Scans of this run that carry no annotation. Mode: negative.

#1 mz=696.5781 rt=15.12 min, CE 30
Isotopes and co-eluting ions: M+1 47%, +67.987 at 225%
INTENSE (50-100%): 588.5318. MODERATE (10-50%): 168.0019 / 191.3956 / 354.3377.

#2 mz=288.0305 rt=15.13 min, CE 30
INTENSE (50-100%): 59.0138. FAINT (0-10%): 185.9628 / 203.9728 / 227.9732 / 228.9810.

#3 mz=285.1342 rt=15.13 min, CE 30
INTENSE (50-100%): 59.0140. MODERATE (10-50%): 285.1334.

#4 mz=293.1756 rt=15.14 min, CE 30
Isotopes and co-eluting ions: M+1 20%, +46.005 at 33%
INTENSE (50-100%): 193.1604 / 249.1879 / 293.1782. MODERATE (10-50%): 73.9745.

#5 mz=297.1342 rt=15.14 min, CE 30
INTENSE (50-100%): 50.0511.

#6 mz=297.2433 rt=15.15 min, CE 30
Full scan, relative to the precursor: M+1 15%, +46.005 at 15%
INTENSE (50-100%): 297.2441. FAINT (0-10%): 292.1481.

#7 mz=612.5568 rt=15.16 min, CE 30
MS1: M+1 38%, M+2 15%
INTENSE (50-100%): 612.5610. MODERATE (10-50%): 355.3229 / 400.0101 / 410.3634. FAINT (0-10%): 78.8946 / 95.1323 / 217.9886 / 327.7078 / 354.3487 / 365.7445 / 569.0010.

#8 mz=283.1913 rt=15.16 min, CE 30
INTENSE (50-100%): 283.1954. MODERATE (10-50%): 59.0138.

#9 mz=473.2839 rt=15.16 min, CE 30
INTENSE (50-100%): 473.2825. MODERATE (10-50%): 59.0138 / 87.0088. FAINT (0-10%): 61.9703 / 143.0712.

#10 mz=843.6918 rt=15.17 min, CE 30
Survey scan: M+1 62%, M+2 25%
INTENSE (50-100%): 267.2335 / 279.2333 / 280.2384 / 325.3105. MODERATE (10-50%): 151.9857 / 266.1947 / 281.2498 / 326.3163 / 429.4249.

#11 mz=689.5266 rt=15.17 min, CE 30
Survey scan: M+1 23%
INTENSE (50-100%): 72.5416 / 76.6127 / 77.6777 / 101.3227 / 154.4354 / 184.0611 / 284.3584 / 456.3651.

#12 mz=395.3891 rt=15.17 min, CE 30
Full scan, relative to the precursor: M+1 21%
INTENSE (50-100%): 395.3909. FAINT (0-10%): 86.9631 / 201.0537 / 227.8373.

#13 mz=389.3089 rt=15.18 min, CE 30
INTENSE (50-100%): 59.0138. FAINT (0-10%): 68.7645 / 73.0298 / 87.0085 / 111.6433 / 115.2470.

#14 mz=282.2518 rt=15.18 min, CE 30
INTENSE (50-100%): 282.2516. FAINT (0-10%): 55.3249 / 74.2908 / 74.5864 / 116.2813 / 186.2851.

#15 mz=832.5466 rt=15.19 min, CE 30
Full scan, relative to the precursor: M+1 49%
INTENSE (50-100%): 303.2331. MODERATE (10-50%): 279.2327 / 280.2366 / 464.3150 / 750.5427. FAINT (0-10%): 123.0610 / 259.2437 / 281.2435 / 283.2608 / 295.2655 / 304.2381 / 446.3057 / 583.8632 / 751.5485 / 757.5872 / 758.5831.

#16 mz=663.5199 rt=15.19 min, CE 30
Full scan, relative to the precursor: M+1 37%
INTENSE (50-100%): 71.6388 / 81.4607 / 119.4300 / 149.6779 / 185.9073 / 250.3430 / 302.0102 / 628.8403.

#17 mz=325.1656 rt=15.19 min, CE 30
INTENSE (50-100%): 85.9538 / 281.2138 / 325.1683.

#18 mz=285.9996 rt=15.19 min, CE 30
INTENSE (50-100%): 59.0139. MODERATE (10-50%): 100.9660.

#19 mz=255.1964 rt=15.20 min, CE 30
INTENSE (50-100%): 255.2324. FAINT (0-10%): 255.1240 / 255.1622 / 255.1972 / 255.2586.

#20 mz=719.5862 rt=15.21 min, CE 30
INTENSE (50-100%): 269.2486 / 270.2520. FAINT (0-10%): 140.0118 / 196.0382 / 241.2171 / 271.2560 / 361.1315 / 467.2972.

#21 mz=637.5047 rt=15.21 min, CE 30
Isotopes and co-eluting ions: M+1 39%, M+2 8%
INTENSE (50-100%): 74.8804 / 74.9858 / 86.0970 / 95.9148 / 100.0340 / 100.9626 / 107.9655 / 123.9031 / 127.1689 / 144.0496 / 149.0588 / 158.1637 / 200.0551 / 241.8490 / 278.7882 / 294.9957 / 303.1637 / 330.0922 / 335.9629 / 341.3634 / 346.2416 / 366.7458 / 377.1246 / 422.4372 / 471.4885 / 474.0952 / 481.9469 / 495.2583 / 511.3958 / 529.0754 / 586.0869 / 590.0323 / 591.2686 / 609.9097 / 615.3806 / 630.7773.

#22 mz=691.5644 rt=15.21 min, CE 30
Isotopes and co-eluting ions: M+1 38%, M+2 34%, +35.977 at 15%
INTENSE (50-100%): 200.0668 / 218.8384 / 451.5359 / 615.3162.

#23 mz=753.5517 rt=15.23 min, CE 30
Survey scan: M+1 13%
INTENSE (50-100%): 303.2329 / 304.2367 / 305.2404. MODERATE (10-50%): 306.2441 / 466.3193 / 467.3273 / 753.5574. FAINT (0-10%): 167.9293 / 260.2465 / 337.4039 / 448.3076 / 460.2034 / 465.3133 / 595.5217 / 635.7412.

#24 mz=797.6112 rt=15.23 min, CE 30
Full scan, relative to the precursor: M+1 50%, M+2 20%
INTENSE (50-100%): 141.0165. MODERATE (10-50%): 91.8799 / 123.9699 / 269.9826 / 281.2502 / 309.2809 / 435.9177 / 519.5629.

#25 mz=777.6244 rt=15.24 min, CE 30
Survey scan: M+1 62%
INTENSE (50-100%): 121.0292. FAINT (0-10%): 90.0074 / 168.0440 / 214.8855 / 267.3300 / 330.2537 / 750.8408 / 777.6206.

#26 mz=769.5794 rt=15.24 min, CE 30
INTENSE (50-100%): 112.9853 / 277.2172 / 278.2201 / 281.2487. MODERATE (10-50%): 89.0247 / 283.2653 / 295.2656 / 305.2491 / 306.2523 / 311.2956 / 312.3001 / 596.6368. FAINT (0-10%): 385.1601.

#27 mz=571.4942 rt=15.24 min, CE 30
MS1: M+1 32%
INTENSE (50-100%): 74.0623 / 114.1133 / 164.1868 / 198.8180 / 291.8123 / 343.4189.

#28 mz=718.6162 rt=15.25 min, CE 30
INTENSE (50-100%): 269.2484. FAINT (0-10%): 140.0115 / 241.2174 / 270.2519 / 466.2933.

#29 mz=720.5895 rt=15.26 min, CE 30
INTENSE (50-100%): 269.2484 / 270.2520. MODERATE (10-50%): 271.2547. FAINT (0-10%): 113.0248 / 140.0112 / 245.7977 / 270.2858 / 361.1361 / 362.1339.

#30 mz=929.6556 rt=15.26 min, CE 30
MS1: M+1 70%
INTENSE (50-100%): 141.0167. MODERATE (10-50%): 773.6161. FAINT (0-10%): 168.0428 / 273.1341 / 456.4962 / 519.6513 / 702.5435 / 774.6343.

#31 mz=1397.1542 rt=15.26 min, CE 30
INTENSE (50-100%): 279.2325. MODERATE (10-50%): 740.5646. FAINT (0-10%): 234.2972 / 239.0447 / 325.3266 / 477.9796 / 802.7082 / 1271.1439.

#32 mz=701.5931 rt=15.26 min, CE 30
INTENSE (50-100%): 241.2172. MODERATE (10-50%): 281.2486. FAINT (0-10%): 241.1852 / 253.2180 / 254.2213 / 255.2325 / 438.3001 / 460.3199 / 478.3320.

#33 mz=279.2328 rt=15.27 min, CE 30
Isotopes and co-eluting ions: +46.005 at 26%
INTENSE (50-100%): 279.2325. FAINT (0-10%): 57.6771.

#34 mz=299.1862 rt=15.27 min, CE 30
INTENSE (50-100%): 59.0138 / 87.0090 / 299.1884. MODERATE (10-50%): 78.0529.

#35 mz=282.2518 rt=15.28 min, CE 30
INTENSE (50-100%): 282.2516. FAINT (0-10%): 59.0717 / 151.4501 / 228.5904.

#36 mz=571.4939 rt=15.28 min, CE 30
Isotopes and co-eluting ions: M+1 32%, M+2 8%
INTENSE (50-100%): 61.9882 / 336.3459 / 544.5895 / 556.6299.

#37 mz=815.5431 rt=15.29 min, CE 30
INTENSE (50-100%): 281.2480 / 307.2640 / 308.2678. MODERATE (10-50%): 282.2529 / 405.2782 / 406.2843. FAINT (0-10%): 100.9336 / 179.0185 / 187.9781 / 198.9969 / 223.1512 / 277.2352 / 555.8238.

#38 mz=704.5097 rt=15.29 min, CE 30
INTENSE (50-100%): 241.2172 / 242.2204 / 281.2492 / 282.2523. MODERATE (10-50%): 243.2244 / 283.2567 / 363.6855 / 634.9037. FAINT (0-10%): 357.3357.

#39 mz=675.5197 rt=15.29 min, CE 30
INTENSE (50-100%): 227.2012 / 228.2054. MODERATE (10-50%): 209.4462 / 359.5339 / 361.4403.

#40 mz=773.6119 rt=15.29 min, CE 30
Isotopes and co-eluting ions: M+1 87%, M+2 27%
INTENSE (50-100%): 168.0430 / 773.6176. FAINT (0-10%): 85.9581.

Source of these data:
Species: Caenorhabditis elegans
Instrument: Thermo Orbitrap ID-X Tribrid
Time: day 1 adult
Method: negative mode lipidomics, C18
Material: whole worms (day 1 adults)
Medium: NGM plates with OP50, 51 mM NaCl
Genotype: wild type
Sample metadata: sample source: C.Elegans tissue
Title: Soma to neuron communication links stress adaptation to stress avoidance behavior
